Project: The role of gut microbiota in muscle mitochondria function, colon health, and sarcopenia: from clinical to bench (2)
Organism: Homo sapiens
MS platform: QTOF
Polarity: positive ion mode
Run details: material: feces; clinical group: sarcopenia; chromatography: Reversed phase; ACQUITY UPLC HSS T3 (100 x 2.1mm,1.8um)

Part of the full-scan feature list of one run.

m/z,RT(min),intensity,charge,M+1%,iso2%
496.420,10.86,2.2e2,-,-,-
397.378,10.87,1.0e3,-,-,-
457.331,10.87,5.4e2,-,-,-
181.122,10.88,3.3e2,-,-,-
619.432,10.88,3.0e2,-,-,-
599.408,10.89,7.5e2,-,-,-
435.289,10.89,4.4e2,-,-,-
618.426,10.90,4.2e2,-,-,-
548.300,10.94,1.1e3,1,41,-
553.255,10.94,4.1e2,-,-,-
429.333,10.95,5.5e2,-,-,-
415.319,10.95,3.1e2,-,-,-
297.242,10.96,3.4e2,-,-,-
615.484,10.96,2.5e2,-,-,-
403.284,10.97,3.0e2,-,-,-
281.247,10.97,3.0e2,-,-,-
637.304,10.98,1.3e3,1,33,-
659.286,10.98,8.5e2,-,-,-
441.261,10.99,4.2e2,-,-,-
158.964,10.99,3.3e2,-,-,-
419.279,11.00,4.7e2,-,-,-
428.360,11.01,2.9e2,-,-,-
501.354,11.02,5.7e2,-,-,-
694.139,11.02,2.8e2,-,-,-
435.288,11.03,3.8e2,-,-,-
679.416,11.04,8.2e2,1,40,-
549.247,11.04,7.7e2,-,-,-
353.266,11.04,6.1e2,-,-,-
599.409,11.04,4.9e2,-,-,-
485.359,11.04,4.1e2,-,-,-
674.460,11.04,3.1e2,-,-,-
561.409,11.04,2.8e2,-,-,-
548.241,11.05,9.5e2,-,-,-
559.396,11.05,3.5e2,-,-,-
609.270,11.06,6.0e2,-,-,-
469.329,11.06,4.1e2,-,-,-
575.466,11.06,3.8e2,-,-,-
673.527,11.06,2.6e2,-,-,-
585.424,11.07,3.1e2,-,-,-
441.335,11.08,3.2e2,-,-,-
672.524,11.09,7.0e2,-,-,-
423.394,11.09,4.5e2,-,-,-
716.549,11.09,4.5e2,-,-,-
297.241,11.10,3.5e2,-,-,-
629.501,11.11,4.9e2,-,-,-
513.320,11.11,4.6e2,-,-,-
369.297,11.14,6.5e2,-,-,-
589.428,11.14,4.0e2,-,-,-
425.375,11.14,2.6e2,-,-,-
181.122,11.14,3.6e2,-,-,-
563.264,11.17,4.5e2,-,-,-
628.498,11.19,1.2e3,-,-,-
283.174,11.19,3.2e2,-,-,-
433.295,11.19,2.9e2,-,-,-
585.475,11.20,5.5e2,-,-,-
165.091,11.20,4.0e2,-,-,-
399.291,11.20,3.0e2,-,-,-
462.366,11.21,4.9e2,-,-,-
107.967,11.21,3.3e2,-,-,-
364.342,11.22,4.3e2,-,-,-
584.422,11.22,2.6e2,-,-,-
425.304,11.23,2.8e2,-,-,-
541.449,11.24,7.3e2,-,-,-
536.277,11.24,4.0e2,-,-,-
584.263,11.24,7.1e2,1,49,-
545.401,11.25,5.9e2,-,-,-
391.341,11.26,4.2e2,-,-,-
409.371,11.26,3.5e2,-,-,-
151.096,11.26,3.4e2,-,-,-
205.143,11.27,3.9e2,-,-,-
158.964,11.27,3.3e2,-,-,-
348.325,11.28,9.1e2,-,-,-
497.423,11.28,7.7e2,-,-,-
195.123,11.28,4.0e2,-,-,-
501.375,11.29,1.0e3,1,27,-
458.352,11.29,4.3e2,-,-,-
413.323,11.29,1.0e3,-,-,-
369.297,11.29,4.3e2,-,-,-
239.149,11.29,3.8e2,-,-,-
89.059,11.31,3.3e2,-,-,-
584.421,11.36,3.8e2,-,-,-
87.044,11.37,6.5e2,-,-,-
185.115,11.38,1.1e3,-,-,-
226.180,11.41,4.4e2,-,-,-
424.362,11.45,2.4e2,-,-,-
600.466,11.45,2.4e2,-,-,-
328.321,11.46,5.8e2,-,-,-
158.964,11.47,3.3e2,-,-,-
461.362,11.52,2.9e2,-,-,-
439.318,11.53,3.1e2,-,-,-
429.363,11.54,1.2e3,-,-,-
417.336,11.54,5.2e2,-,-,-
469.328,11.54,3.8e2,-,-,-
205.122,11.54,3.6e2,-,-,-
663.453,11.55,4.6e2,-,-,-
228.196,11.57,5.2e2,-,-,-
226.180,11.57,4.6e2,-,-,-
415.320,11.59,5.1e2,-,-,-
87.044,11.59,3.1e2,-,-,-
158.964,11.59,2.9e2,-,-,-
418.341,11.59,2.6e2,-,-,-
185.115,11.63,1.0e3,-,-,-
461.362,11.63,2.9e2,-,-,-
568.427,11.70,1.2e3,1,51,-
584.422,11.70,3.2e2,-,-,-
685.434,11.71,3.2e2,-,-,-
531.385,11.71,2.6e2,-,-,-
399.308,11.72,3.4e2,-,-,-
351.214,11.72,3.3e2,-,-,-
501.355,11.73,4.8e2,-,-,-
469.328,11.74,1.0e3,1,33,-
429.335,11.76,7.4e2,-,-,-
165.091,11.76,3.3e2,-,-,-
584.471,11.77,2.9e2,-,-,-
413.378,11.78,3.9e2,-,-,-
496.420,11.78,3.0e2,-,-,-
431.351,11.80,2.8e2,-,-,-
593.274,11.82,9.8e2,1,35,-
501.372,11.82,2.8e2,-,-,-
483.344,11.83,4.7e2,-,-,-
443.347,11.83,7.9e2,-,-,-
87.044,11.90,4.0e2,-,-,-
413.324,11.90,2.9e2,-,-,-
284.295,11.93,3.8e2,-,-,-
512.415,11.94,2.8e2,-,-,-
429.333,11.95,4.3e2,-,-,-
158.964,11.95,4.0e2,-,-,-
438.378,12.01,2.8e2,-,-,-
570.915,12.03,8.3e2,1,37,-
130.159,12.03,6.7e2,-,-,-
101.071,12.04,3.9e2,-,-,-
229.141,12.06,4.2e2,-,-,-
531.385,12.06,3.2e2,-,-,-
80.948,12.07,1.0e3,-,-,-
469.328,12.07,9.4e2,1,42,-
443.336,12.07,5.5e2,-,-,-
485.359,12.07,4.2e2,-,-,-
399.307,12.07,3.5e2,-,-,-
381.297,12.08,5.0e2,-,-,-
271.973,12.08,1.0e3,-,-,-
244.954,12.08,9.5e2,-,-,-
202.969,12.11,1.4e3,-,-,-
120.966,12.11,5.8e2,-,-,-
278.954,12.13,8.6e2,-,-,-
282.014,12.13,1.2e3,-,-,-
82.998,12.13,8.1e2,-,-,-
141.040,12.13,6.0e2,-,-,-
125.026,12.13,5.7e2,-,-,-
381.297,12.13,5.3e2,-,-,-
480.979,12.14,1.2e3,-,-,-
578.958,12.14,9.3e2,-,-,-
556.964,12.15,1.1e3,-,-,-
342.960,12.15,3.7e2,-,-,-
71.953,12.15,2.9e2,-,-,-
158.997,12.16,1.3e3,-,-,-
418.946,12.16,8.9e2,-,-,-
354.941,12.16,8.5e2,-,-,-
457.283,12.16,7.8e2,-,-,-
576.934,12.16,5.6e2,-,-,-
512.930,12.16,4.6e2,-,-,-
187.064,12.17,8.0e2,-,-,-
812.932,12.17,5.3e2,-,-,-
888.919,12.17,4.9e2,-,-,-
345.053,12.17,4.2e2,-,-,-
514.929,12.17,3.7e2,-,-,-
493.948,12.17,3.6e2,-,-,-
276.932,12.18,1.3e3,-,-,-
315.006,12.18,1.2e3,-,-,-
175.028,12.18,8.3e2,-,-,-
590.914,12.18,7.9e2,-,-,-
315.964,12.18,6.7e2,-,-,-
434.922,12.18,5.6e2,-,-,-
200.023,12.18,3.7e2,-,-,-
333.017,12.18,3.0e2,-,-,-
85.941,12.18,2.6e2,-,-,-
356.940,12.18,8.3e2,-,-,-
199.001,12.18,7.4e2,-,-,-
102.969,12.18,7.1e2,-,-,-
736.946,12.18,2.6e2,-,-,-
159.970,12.19,1.3e3,-,-,-
374.938,12.19,5.2e2,-,-,-
532.926,12.19,4.0e2,-,-,-
100.957,12.19,3.6e2,-,-,-
358.936,12.19,3.3e2,-,-,-
98.962,12.20,8.8e2,-,-,-
130.159,12.24,3.4e2,-,-,-
280.953,12.24,3.3e2,-,-,-
502.973,12.24,3.2e2,-,-,-
278.955,12.26,4.1e2,-,-,-
456.941,12.27,3.7e2,-,-,-
344.984,12.27,6.8e2,-,-,-
104.993,12.34,1.2e3,-,-,-
155.974,12.37,3.6e2,-,-,-
80.948,12.38,4.8e2,-,-,-
227.126,12.40,1.4e3,-,-,-
74.932,12.40,7.1e2,-,-,-
115.957,12.40,5.3e2,-,-,-
205.143,12.40,4.3e2,-,-,-
87.044,12.43,8.6e2,-,-,-
107.070,12.45,6.5e2,-,-,-
